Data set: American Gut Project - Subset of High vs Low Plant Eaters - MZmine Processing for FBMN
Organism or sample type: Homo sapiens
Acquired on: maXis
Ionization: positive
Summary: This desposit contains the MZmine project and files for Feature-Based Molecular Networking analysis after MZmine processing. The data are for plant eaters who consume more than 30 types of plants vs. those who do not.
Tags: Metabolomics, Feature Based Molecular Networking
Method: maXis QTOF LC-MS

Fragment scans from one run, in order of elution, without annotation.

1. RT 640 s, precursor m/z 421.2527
139.0217 -> 104
148.9770 -> 91
150.9702 -> 107
155.9840 -> 140
160.0175 -> 116
162.9907 -> 100
163.9056 -> 91
171.0123 -> 119
184.9987 -> 165
199.0028 -> 104
203.0457 -> 128
210.9275 -> 146
223.0806 -> 155
228.2094 -> 134
239.1804 -> 107
257.7629 -> 91
267.1133 -> 97
278.0703 -> 161
293.8746 -> 110
313.2016 -> 100
335.1622 -> 152
336.1721 -> 100
339.2233 -> 97
348.8055 -> 97
353.1888 -> 97
355.1930 -> 999
357.2084 -> 280
359.9714 -> 104
370.3624 -> 134
375.2271 -> 676
378.2222 -> 134
382.3097 -> 100
382.8214 -> 113
392.7648 -> 104
393.2348 -> 231
394.2282 -> 143

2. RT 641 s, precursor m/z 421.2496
85.1036 -> 130
93.0693 -> 111
95.0518 -> 101
107.0738 -> 152
111.9805 -> 114
113.9597 -> 105
130.9771 -> 133
132.9638 -> 111
144.9910 -> 101
152.9786 -> 108
160.0176 -> 127
168.1658 -> 136
171.1329 -> 152
186.9199 -> 111
187.9792 -> 98
189.0369 -> 165
213.0634 -> 111
226.0677 -> 101
267.9186 -> 120
293.0813 -> 101
319.8844 -> 108
328.8574 -> 111
333.1541 -> 168
334.1524 -> 140
337.0373 -> 111
340.0838 -> 120
348.3146 -> 124
351.2121 -> 105
353.1812 -> 219
354.1797 -> 146
355.1956 -> 999
357.2044 -> 466
362.3001 -> 155
364.8129 -> 111
375.2167 -> 495
393.2413 -> 136

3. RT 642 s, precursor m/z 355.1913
93.0710 -> 288
125.0069 -> 230
133.0889 -> 225
135.9439 -> 144
149.9647 -> 225
157.9716 -> 198
157.9991 -> 189
166.0045 -> 292
185.0299 -> 162
208.8900 -> 144
210.9602 -> 243
222.8444 -> 153
241.8624 -> 144
251.0589 -> 153
252.0822 -> 252
256.0648 -> 203
256.8849 -> 252
266.0988 -> 234
271.8723 -> 166
276.8722 -> 162
284.8862 -> 216
285.8663 -> 149
286.0820 -> 185
286.8350 -> 144
291.8671 -> 144
303.8596 -> 171
308.1261 -> 396
312.1684 -> 149
319.8317 -> 198
320.8405 -> 225
330.8206 -> 149
331.8572 -> 999
333.2138 -> 203
345.8552 -> 207
353.1957 -> 257
355.1959 -> 846

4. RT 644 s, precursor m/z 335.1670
81.0675 -> 147
118.9420 -> 183
133.0835 -> 165
142.0046 -> 152
147.9784 -> 156
150.0214 -> 178
151.9909 -> 152
152.9978 -> 165
156.8715 -> 152
163.8945 -> 152
169.0338 -> 165
171.0036 -> 147
180.8875 -> 196
193.0308 -> 178
200.0318 -> 223
208.0147 -> 165
221.8776 -> 165
222.0314 -> 196
225.0328 -> 227
238.0692 -> 165
264.8074 -> 201
264.8727 -> 268
265.0844 -> 165
266.8990 -> 156
267.8672 -> 165
270.8763 -> 245
282.8793 -> 183
282.9073 -> 178
288.1492 -> 210
309.1338 -> 183
309.8748 -> 285
314.1406 -> 227
329.8691 -> 214
331.1285 -> 187
333.1618 -> 330
335.1663 -> 999

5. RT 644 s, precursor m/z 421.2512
142.0125 -> 113
163.0215 -> 100
167.0515 -> 103
185.0540 -> 92
190.8663 -> 121
201.0340 -> 145
203.0498 -> 158
204.0605 -> 103
210.0479 -> 145
231.0810 -> 95
251.0718 -> 92
269.0779 -> 119
275.9348 -> 113
295.8889 -> 103
309.1139 -> 134
327.1332 -> 132
327.1595 -> 111
331.2239 -> 108
334.1916 -> 105
335.1699 -> 285
336.1779 -> 337
337.1832 -> 95
352.1780 -> 108
353.1803 -> 142
355.1929 -> 999
356.1982 -> 158
357.2101 -> 327
358.1985 -> 113
366.6817 -> 129
372.7654 -> 95
373.2362 -> 124
375.2197 -> 896
376.3184 -> 111
377.2986 -> 111
393.2381 -> 111
394.2328 -> 95

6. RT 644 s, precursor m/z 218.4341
107.9795 -> 782
113.9615 -> 586
117.9109 -> 825
118.9434 -> 543
123.9822 -> 543
131.9733 -> 543
145.9634 -> 543
148.9906 -> 999
152.9285 -> 500
157.9694 -> 521
176.9702 -> 891
192.9942 -> 608
195.1379 -> 891
195.9863 -> 608
215.0607 -> 847

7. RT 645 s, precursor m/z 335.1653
129.0677 -> 88
139.9914 -> 114
148.9894 -> 83
151.9914 -> 369
153.0038 -> 81
157.8849 -> 119
160.0064 -> 119
162.9557 -> 93
191.8763 -> 90
203.0102 -> 88
205.9420 -> 81
206.0329 -> 114
219.8764 -> 126
220.9859 -> 81
226.8949 -> 114
227.0538 -> 109
227.2000 -> 126
241.0525 -> 93
248.8518 -> 88
254.8753 -> 164
255.0655 -> 128
281.0983 -> 119
282.8770 -> 155
283.9037 -> 86
285.1029 -> 90
286.8765 -> 107
288.8759 -> 140
296.9428 -> 100
308.8538 -> 95
309.8731 -> 112
312.8416 -> 93
313.8583 -> 93
314.1432 -> 83
329.1164 -> 95
333.1519 -> 392
335.1679 -> 999

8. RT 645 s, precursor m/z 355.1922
141.0010 -> 144
146.9711 -> 136
177.9575 -> 160
200.8665 -> 156
205.8433 -> 148
219.8606 -> 160
236.9891 -> 148
241.8574 -> 156
251.8465 -> 260
255.8440 -> 220
268.0732 -> 152
269.0778 -> 192
269.8540 -> 204
274.8828 -> 148
276.8720 -> 204
280.8882 -> 136
290.1543 -> 200
291.8612 -> 284
297.3643 -> 184
302.3377 -> 180
303.8625 -> 396
317.8748 -> 220
318.8369 -> 152
330.1776 -> 144
330.8489 -> 216
331.8625 -> 999
332.1571 -> 136
332.8506 -> 308
333.8458 -> 204
335.1687 -> 160
335.8094 -> 140
336.1556 -> 208
346.1822 -> 144
348.8510 -> 156
353.2238 -> 160
355.1899 -> 248

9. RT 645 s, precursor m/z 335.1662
113.9750 -> 109
133.9990 -> 92
138.9884 -> 140
146.9309 -> 120
150.9837 -> 123
166.9804 -> 95
183.9731 -> 104
197.8852 -> 115
201.8609 -> 104
201.8837 -> 92
203.1434 -> 92
209.8956 -> 129
210.8887 -> 101
223.8586 -> 98
224.1268 -> 145
226.8932 -> 95
229.8934 -> 134
240.8412 -> 98
245.9003 -> 109
253.8576 -> 104
262.8984 -> 134
267.8709 -> 134
275.8656 -> 187
280.3294 -> 95
281.8740 -> 106
282.7926 -> 95
283.9375 -> 104
292.3600 -> 95
297.3635 -> 131
298.1110 -> 112
306.8499 -> 112
312.8600 -> 143
325.3671 -> 98
333.0360 -> 118
333.1495 -> 392
335.1672 -> 999

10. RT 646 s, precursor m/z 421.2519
131.9750 -> 71
138.9824 -> 76
159.9869 -> 95
168.0241 -> 87
172.9912 -> 69
189.0368 -> 76
190.9993 -> 89
201.0164 -> 82
210.0394 -> 115
223.0246 -> 74
271.1198 -> 91
291.7976 -> 69
330.2130 -> 78
333.1543 -> 162
333.8211 -> 82
335.1615 -> 112
341.3213 -> 97
344.8250 -> 95
353.1768 -> 121
354.8710 -> 76
354.9139 -> 99
355.1935 -> 999
356.1936 -> 141
357.1616 -> 84
357.2059 -> 246
358.2214 -> 91
372.7906 -> 76
373.2204 -> 164
374.2236 -> 125
375.2171 -> 571
376.2198 -> 80
377.3004 -> 89
380.0061 -> 80
387.9980 -> 74
393.2290 -> 166
417.2550 -> 82

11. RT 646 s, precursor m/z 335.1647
97.9673 -> 94
123.9804 -> 87
147.8554 -> 89
159.9711 -> 96
160.0127 -> 160
164.9972 -> 131
168.0402 -> 98
173.0010 -> 89
183.9854 -> 94
201.0404 -> 103
208.8818 -> 101
209.8841 -> 124
222.0536 -> 96
226.8927 -> 272
227.1972 -> 103
229.8581 -> 91
242.0987 -> 134
253.0697 -> 98
253.8818 -> 178
255.0671 -> 270
260.2449 -> 94
266.8659 -> 89
267.1022 -> 91
281.8729 -> 225
282.8878 -> 204
284.1105 -> 113
289.8804 -> 103
291.1167 -> 178
291.3211 -> 91
291.8607 -> 166
298.8724 -> 106
311.3583 -> 106
331.0845 -> 108
333.1540 -> 539
333.3048 -> 89
335.1683 -> 999

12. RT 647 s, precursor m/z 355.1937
98.0952 -> 138
121.0954 -> 115
151.9935 -> 158
175.0060 -> 158
199.0361 -> 142
223.8607 -> 138
241.8632 -> 174
251.8543 -> 134
254.8899 -> 162
257.0861 -> 217
260.8832 -> 182
270.0918 -> 194
280.8454 -> 150
282.8453 -> 178
283.0938 -> 194
286.1023 -> 115
288.8356 -> 186
291.8704 -> 415
303.8583 -> 269
310.9163 -> 118
313.8627 -> 201
314.8686 -> 158
317.2317 -> 142
319.8445 -> 197
323.8724 -> 158
326.8380 -> 142
329.8418 -> 170
330.8729 -> 118
331.2158 -> 150
331.8553 -> 999
332.1372 -> 134
336.9296 -> 146
337.3930 -> 201
348.1840 -> 213
353.1951 -> 280
355.1918 -> 667

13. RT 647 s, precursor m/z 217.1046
101.0583 -> 91
105.9317 -> 75
113.9616 -> 205
114.9693 -> 67
116.9062 -> 65
124.0423 -> 114
126.9695 -> 65
128.9466 -> 93
129.9804 -> 65
131.9740 -> 91
132.9548 -> 93
133.9270 -> 80
135.9329 -> 122
146.9888 -> 114
150.9845 -> 150
151.0040 -> 85
151.9352 -> 52
154.9914 -> 98
155.9772 -> 119
157.9595 -> 85
165.9772 -> 85
168.9223 -> 129
174.9422 -> 34
195.0026 -> 62
204.9349 -> 57
212.9566 -> 129
217.1055 -> 999

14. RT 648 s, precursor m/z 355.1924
90.9498 -> 165
93.0680 -> 143
130.9793 -> 209
137.9738 -> 143
138.9851 -> 309
154.9881 -> 147
156.0071 -> 132
173.9936 -> 129
218.9963 -> 151
221.9160 -> 147
259.8716 -> 136
264.9223 -> 195
269.8594 -> 287
273.8570 -> 220
275.8612 -> 154
285.8704 -> 147
289.8511 -> 132
291.8633 -> 231
303.8636 -> 162
305.3459 -> 158
307.3689 -> 158
322.3721 -> 191
328.3377 -> 198
329.8492 -> 136
330.1790 -> 551
331.1551 -> 136
331.8573 -> 999
333.8481 -> 338
334.3547 -> 246
334.8724 -> 147
336.1681 -> 136
348.2000 -> 261
348.8654 -> 162
349.1334 -> 176
353.1779 -> 165
355.1929 -> 782

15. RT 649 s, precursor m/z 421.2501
144.0256 -> 145
150.9673 -> 164
151.0211 -> 138
151.0389 -> 149
173.0343 -> 157
174.9999 -> 145
178.9820 -> 142
227.0506 -> 160
238.9014 -> 186
245.0925 -> 145
256.0725 -> 164
264.0830 -> 186
289.9211 -> 157
295.2805 -> 153
301.0862 -> 168
307.1426 -> 138
325.3364 -> 164
334.1612 -> 138
335.1713 -> 459
337.1907 -> 179
349.8087 -> 145
355.1960 -> 641
355.3302 -> 145
356.1862 -> 224
357.2013 -> 488
362.8242 -> 153
373.2312 -> 324
375.2169 -> 999
375.3089 -> 164
376.2249 -> 320
380.2994 -> 175
383.4281 -> 179
385.8027 -> 157
393.2314 -> 257
394.2340 -> 168
405.6511 -> 142

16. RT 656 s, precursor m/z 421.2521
112.9747 -> 216
147.9586 -> 171
155.0137 -> 200
156.0182 -> 155
178.9783 -> 126
183.0469 -> 175
228.0157 -> 159
229.0682 -> 139
237.0734 -> 143
240.1954 -> 130
241.9472 -> 130
253.0723 -> 204
255.0720 -> 391
285.1088 -> 171
305.8833 -> 135
320.3116 -> 135
324.7948 -> 139
326.0007 -> 159
326.8153 -> 216
335.1574 -> 257
335.8540 -> 139
337.1794 -> 135
342.7769 -> 171
353.1857 -> 347
355.1922 -> 999
356.1990 -> 200
356.7955 -> 130
357.2062 -> 192
359.2900 -> 143
368.7848 -> 171
373.2258 -> 179
375.2209 -> 983
376.2198 -> 326
380.8008 -> 147
387.2923 -> 171
393.2291 -> 224

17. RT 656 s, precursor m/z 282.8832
85.0676 -> 156
89.0602 -> 210
97.0586 -> 210
114.0839 -> 99
115.9545 -> 124
123.1208 -> 99
129.0907 -> 102
129.1252 -> 127
131.9720 -> 124
133.0904 -> 153
137.1022 -> 130
147.1156 -> 185
156.1091 -> 159
159.9650 -> 115
165.1632 -> 102
175.1531 -> 169
177.1144 -> 102
178.9785 -> 111
180.9796 -> 115
188.9211 -> 175
189.9761 -> 102
211.9376 -> 251
234.0104 -> 134
234.8756 -> 105
236.8978 -> 105
238.8872 -> 267
239.8917 -> 134
250.0062 -> 118
253.8784 -> 105
255.8874 -> 111
259.0197 -> 207
260.0674 -> 153
260.8889 -> 165
263.2403 -> 102
264.8789 -> 115
282.8841 -> 999

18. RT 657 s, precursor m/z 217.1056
90.9462 -> 77
102.9711 -> 127
113.9631 -> 201
120.9811 -> 143
145.9534 -> 143
157.8704 -> 93
160.9925 -> 96
168.9293 -> 96
175.9802 -> 123
176.9853 -> 158
177.9883 -> 89
193.9839 -> 93
196.9210 -> 166
213.9037 -> 73
217.1018 -> 999

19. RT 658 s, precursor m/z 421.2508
81.0677 -> 105
113.9750 -> 94
123.0805 -> 102
149.1112 -> 99
150.9884 -> 105
151.9908 -> 112
156.9942 -> 105
162.9664 -> 97
168.9970 -> 173
174.9877 -> 115
179.0519 -> 97
192.9965 -> 99
211.0051 -> 99
225.0547 -> 94
243.0573 -> 94
298.1054 -> 97
312.8511 -> 105
331.2140 -> 207
333.1360 -> 115
333.1743 -> 112
334.1624 -> 105
334.3615 -> 128
335.1555 -> 167
336.1805 -> 120
346.8252 -> 94
353.1745 -> 246
355.1901 -> 772
357.2122 -> 609
364.8369 -> 112
365.3156 -> 107
368.0183 -> 107
373.2198 -> 123
375.2191 -> 999
376.2232 -> 280
393.2305 -> 466
398.2601 -> 94

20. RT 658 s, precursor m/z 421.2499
90.9454 -> 116
116.9607 -> 135
125.0038 -> 128
126.9579 -> 161
129.9713 -> 158
149.0265 -> 116
164.9958 -> 229
166.0212 -> 165
168.9930 -> 131
179.0327 -> 150
195.0159 -> 120
197.8910 -> 124
200.0189 -> 192
223.0219 -> 128
226.8874 -> 143
238.0638 -> 199
256.0716 -> 180
281.3081 -> 139
294.1273 -> 199
299.1281 -> 146
299.3193 -> 150
317.8967 -> 128
322.8135 -> 184
335.1657 -> 169
337.1790 -> 218
337.3695 -> 143
337.7869 -> 124
339.2181 -> 161
353.1731 -> 203
354.1858 -> 124
355.1927 -> 631
357.2253 -> 282
357.6925 -> 146
374.2072 -> 124
375.2208 -> 999
383.3156 -> 176

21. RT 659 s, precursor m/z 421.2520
141.0099 -> 101
142.9979 -> 92
150.9727 -> 191
155.0119 -> 188
164.9966 -> 104
165.0318 -> 166
171.1369 -> 104
175.0202 -> 280
179.0484 -> 123
181.0677 -> 94
193.0235 -> 97
215.0555 -> 99
227.0267 -> 87
247.1414 -> 97
275.0758 -> 97
283.1347 -> 109
285.1167 -> 140
331.2374 -> 104
331.8039 -> 101
334.1844 -> 87
335.8441 -> 116
337.1782 -> 104
340.1970 -> 97
353.1793 -> 176
355.1907 -> 611
357.2090 -> 635
358.2139 -> 89
365.8431 -> 113
373.1936 -> 171
373.2317 -> 244
375.2183 -> 999
376.2132 -> 109
393.2334 -> 287
394.2304 -> 239
401.3083 -> 142
419.3164 -> 94

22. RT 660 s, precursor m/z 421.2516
127.9936 -> 150
132.9608 -> 143
138.0055 -> 132
144.9914 -> 158
151.0238 -> 129
156.9901 -> 143
163.9109 -> 190
164.9828 -> 118
169.0535 -> 143
183.0132 -> 118
185.0082 -> 118
201.0361 -> 211
203.0352 -> 122
212.0023 -> 136
265.0841 -> 165
285.1248 -> 122
295.7851 -> 125
309.9320 -> 154
316.3225 -> 143
329.2568 -> 129
331.2148 -> 122
331.8247 -> 129
332.8329 -> 129
333.1546 -> 143
334.2839 -> 118
335.1638 -> 540
353.1876 -> 215
354.1758 -> 140
355.1947 -> 580
357.2070 -> 204
370.2889 -> 132
371.8269 -> 140
375.2127 -> 999
388.3646 -> 122
393.2387 -> 290
417.7875 -> 122

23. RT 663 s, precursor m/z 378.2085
140.9958 -> 28
142.9747 -> 23
149.0037 -> 28
155.0160 -> 27
160.9901 -> 30
161.1573 -> 22
169.0195 -> 24
172.1190 -> 21
172.9935 -> 25
173.9987 -> 38
174.1952 -> 21
187.0018 -> 20
188.0121 -> 32
203.0501 -> 23
234.1386 -> 22
243.0759 -> 20
255.2318 -> 22
257.0888 -> 23
292.1211 -> 24
311.8446 -> 25
314.8503 -> 26
335.1669 -> 385
336.1689 -> 133
336.8019 -> 21
337.1763 -> 131
338.1733 -> 28
339.1871 -> 31
341.3426 -> 28
353.1835 -> 131
354.1877 -> 97
355.1923 -> 999
356.1960 -> 296
357.1991 -> 28
357.6621 -> 24
375.2111 -> 32

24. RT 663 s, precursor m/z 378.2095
126.9589 -> 23
141.0041 -> 22
146.9878 -> 33
151.9939 -> 25
155.0104 -> 25
156.9954 -> 22
165.0351 -> 52
166.0079 -> 21
186.9935 -> 27
194.0055 -> 21
227.2046 -> 26
229.0547 -> 30
277.0885 -> 21
285.7322 -> 21
292.8616 -> 22
322.8560 -> 27
323.0844 -> 23
328.3418 -> 27
331.1381 -> 29
332.8665 -> 31
333.1723 -> 54
334.1556 -> 28
335.1661 -> 420
336.1694 -> 120
337.1829 -> 77
340.4156 -> 26
351.1812 -> 33
351.8420 -> 21
353.1803 -> 233
353.8341 -> 23
354.1873 -> 74
354.8985 -> 30
355.1941 -> 999
356.1934 -> 156
357.1893 -> 28
357.2274 -> 23

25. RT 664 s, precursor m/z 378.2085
134.9864 -> 52
138.9843 -> 77
141.0004 -> 30
149.0266 -> 38
169.0339 -> 56
174.9953 -> 40
187.0031 -> 35
188.9135 -> 31
191.0749 -> 32
201.0382 -> 52
203.0297 -> 35
223.0397 -> 35
228.0595 -> 39
255.0718 -> 89
257.0821 -> 36
267.0667 -> 31
274.8692 -> 34
282.1005 -> 36
283.1017 -> 64
294.7344 -> 31
299.7863 -> 31
329.1227 -> 39
330.8181 -> 54
333.1678 -> 49
334.1528 -> 63
335.1662 -> 514
336.1705 -> 98
337.1822 -> 253
337.8210 -> 56
353.1818 -> 240
354.1832 -> 87
355.1928 -> 999
356.0759 -> 37
356.1970 -> 302
356.2597 -> 39
357.8556 -> 44

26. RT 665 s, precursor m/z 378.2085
105.0704 -> 31
126.9809 -> 26
138.9862 -> 26
150.9711 -> 24
159.9796 -> 30
161.0087 -> 24
165.0052 -> 31
169.0265 -> 23
179.0495 -> 36
209.0321 -> 32
215.0482 -> 29
226.9004 -> 26
227.2034 -> 54
255.0672 -> 23
257.0844 -> 24
266.9106 -> 27
281.1036 -> 21
314.8557 -> 24
316.1368 -> 31
323.1360 -> 26
328.8419 -> 28
332.8593 -> 24
333.1604 -> 56
334.1638 -> 34
334.8916 -> 23
335.1667 -> 315
336.1707 -> 143
337.1858 -> 182
350.8299 -> 26
351.1811 -> 23
352.1791 -> 26
353.1801 -> 130
354.1941 -> 115
355.1937 -> 999
356.1933 -> 226
357.2058 -> 48

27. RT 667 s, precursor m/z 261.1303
107.0496 -> 100
119.0822 -> 81
151.9843 -> 37
157.0677 -> 202
170.9401 -> 125
203.9205 -> 109
205.0163 -> 143
217.9991 -> 62
221.9287 -> 93
222.8733 -> 96
234.0413 -> 134
235.9030 -> 65
236.8513 -> 87
237.9461 -> 121
245.9645 -> 84
253.8799 -> 68
259.1104 -> 90
261.1306 -> 999

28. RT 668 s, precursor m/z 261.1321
84.0734 -> 54
84.9596 -> 219
96.9404 -> 205
131.0871 -> 102
151.9746 -> 112
162.9306 -> 88
170.9421 -> 146
178.9189 -> 112
184.9867 -> 97
189.9913 -> 195
193.0155 -> 175
196.9225 -> 88
202.8416 -> 156
204.8358 -> 151
214.9268 -> 97
218.9694 -> 107
219.9527 -> 229
225.8798 -> 132
231.9219 -> 288
238.9043 -> 253
254.8885 -> 253
255.9192 -> 268
255.9427 -> 156
261.1335 -> 999

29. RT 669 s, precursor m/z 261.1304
90.9480 -> 166
116.9094 -> 122
168.9221 -> 166
176.9624 -> 135
178.1499 -> 50
181.8947 -> 140
190.9612 -> 162
191.0979 -> 126
200.9282 -> 90
206.9096 -> 153
214.9324 -> 356
219.9337 -> 126
226.8918 -> 248
233.0462 -> 72
261.1306 -> 999

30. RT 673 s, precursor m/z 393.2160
125.0077 -> 132
129.1178 -> 98
133.9688 -> 108
138.9829 -> 91
146.0021 -> 125
147.9800 -> 130
149.0220 -> 689
178.8783 -> 84
186.0170 -> 96
200.9019 -> 96
225.0938 -> 178
227.2002 -> 96
235.0719 -> 86
238.9488 -> 98
239.8996 -> 98
252.8898 -> 125
256.8789 -> 96
295.8633 -> 91
297.3463 -> 84
298.1075 -> 103
309.1562 -> 142
309.9513 -> 84
327.1648 -> 214
329.1802 -> 252
333.2006 -> 125
337.3372 -> 91
347.1868 -> 999
348.1868 -> 207
354.1929 -> 84
358.7404 -> 118
365.1969 -> 519
370.1985 -> 89
371.1779 -> 118
371.8501 -> 106
386.9402 -> 96
393.2124 -> 425

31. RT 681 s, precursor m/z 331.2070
122.9711 -> 52
124.1145 -> 52
149.1341 -> 40
151.9921 -> 81
155.0746 -> 67
159.0771 -> 40
162.9904 -> 68
174.8972 -> 44
185.0193 -> 51
191.9997 -> 52
192.8846 -> 55
197.8983 -> 44
199.9753 -> 52
212.9845 -> 62
215.9001 -> 41
226.8924 -> 220
227.2002 -> 84
231.0814 -> 49
235.0493 -> 55
248.1552 -> 111
255.1571 -> 52
267.9914 -> 41
271.2281 -> 57
278.8891 -> 75
282.8864 -> 84
284.8866 -> 73
287.0749 -> 41
288.8959 -> 41
295.2235 -> 43
304.1827 -> 60
305.9132 -> 65
307.1676 -> 54
317.0594 -> 100
329.0303 -> 60
329.1385 -> 60
331.2085 -> 999

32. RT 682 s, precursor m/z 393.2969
90.9455 -> 59
118.9808 -> 98
130.0182 -> 79
149.0212 -> 233
150.0243 -> 98
150.9760 -> 68
167.0348 -> 85
180.0013 -> 83
183.0075 -> 70
202.1089 -> 87
218.1049 -> 79
227.2123 -> 85
253.9575 -> 85
281.1870 -> 122
284.0909 -> 87
299.8962 -> 68
305.1050 -> 61
308.2951 -> 76
324.1100 -> 76
329.1185 -> 79
332.0110 -> 70
335.1570 -> 70
337.1820 -> 83
345.2020 -> 70
347.1841 -> 414
348.1898 -> 61
354.2132 -> 81
365.2025 -> 100
367.4547 -> 100
367.8602 -> 65
373.1948 -> 109
374.2464 -> 89
378.9272 -> 70
380.3852 -> 107
387.8581 -> 74
393.2975 -> 999

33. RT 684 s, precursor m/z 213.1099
74.9353 -> 118
89.0588 -> 124
106.9178 -> 47
116.9089 -> 57
125.0539 -> 128
149.9402 -> 320
151.8474 -> 37
170.0066 -> 135
172.9602 -> 151
172.9990 -> 40
188.9387 -> 67
195.1250 -> 124
195.9494 -> 135
202.0647 -> 131
207.0047 -> 87
213.1104 -> 999

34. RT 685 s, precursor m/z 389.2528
101.0605 -> 69
113.9617 -> 90
129.0547 -> 159
132.9578 -> 103
137.1276 -> 95
149.0205 -> 180
151.9387 -> 79
166.9754 -> 132
167.0312 -> 82
180.8865 -> 85
191.1810 -> 161
199.0378 -> 79
207.1740 -> 127
210.8481 -> 66
218.0299 -> 79
227.0358 -> 122
228.8455 -> 74
246.9557 -> 98
261.0642 -> 63
283.2711 -> 82
288.0835 -> 79
298.1255 -> 69
298.8654 -> 63
308.1389 -> 111
319.9448 -> 98
329.8282 -> 95
348.2187 -> 103
355.0670 -> 66
360.2434 -> 92
369.3428 -> 85
370.0655 -> 82
381.7486 -> 106
386.9776 -> 111
387.2316 -> 196
387.3504 -> 74
389.2511 -> 999

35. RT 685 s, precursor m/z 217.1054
113.0449 -> 666
155.0870 -> 509
184.9548 -> 607
192.9686 -> 568
193.9767 -> 999
195.1116 -> 921
199.9337 -> 216

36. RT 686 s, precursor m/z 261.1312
103.0575 -> 107
105.0732 -> 90
116.9614 -> 66
128.0605 -> 58
150.0013 -> 75
152.9938 -> 78
154.9792 -> 85
156.0709 -> 85
158.0590 -> 34
160.9040 -> 78
168.9061 -> 68
184.1664 -> 68
186.0906 -> 32
196.9958 -> 66
199.1737 -> 143
204.9670 -> 90
222.1740 -> 90
237.0139 -> 87
261.1307 -> 999

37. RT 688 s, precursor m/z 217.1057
169.9542 -> 66
215.0862 -> 147
217.1024 -> 999

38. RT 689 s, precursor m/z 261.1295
170.9424 -> 140
171.0218 -> 98
215.1246 -> 75
237.9524 -> 114
259.1161 -> 91
261.1279 -> 999

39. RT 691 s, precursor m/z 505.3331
117.9971 -> 57
157.0663 -> 44
239.9980 -> 44
241.9192 -> 32
259.0117 -> 44
342.9579 -> 28
343.8855 -> 26
361.2801 -> 101
364.2856 -> 26
377.0164 -> 59
386.0286 -> 17
399.7118 -> 55
400.1920 -> 48
421.7894 -> 40
434.8462 -> 32
444.1616 -> 24
457.1745 -> 28
485.2943 -> 43
492.7874 -> 44
503.3221 -> 158
503.4499 -> 50
505.3351 -> 999

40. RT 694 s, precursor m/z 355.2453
79.0545 -> 152
81.0695 -> 119
107.0879 -> 89
177.1340 -> 134
189.0045 -> 63
203.8848 -> 137
205.0555 -> 149
211.9301 -> 130
229.0254 -> 100
251.1550 -> 74
265.2412 -> 123
288.8557 -> 111
293.0880 -> 137
293.1718 -> 89
307.1436 -> 115
307.1953 -> 149
313.0841 -> 182
313.2412 -> 85
335.1619 -> 111
336.2477 -> 130
353.1484 -> 149
353.1766 -> 97
353.2192 -> 178
355.2439 -> 999
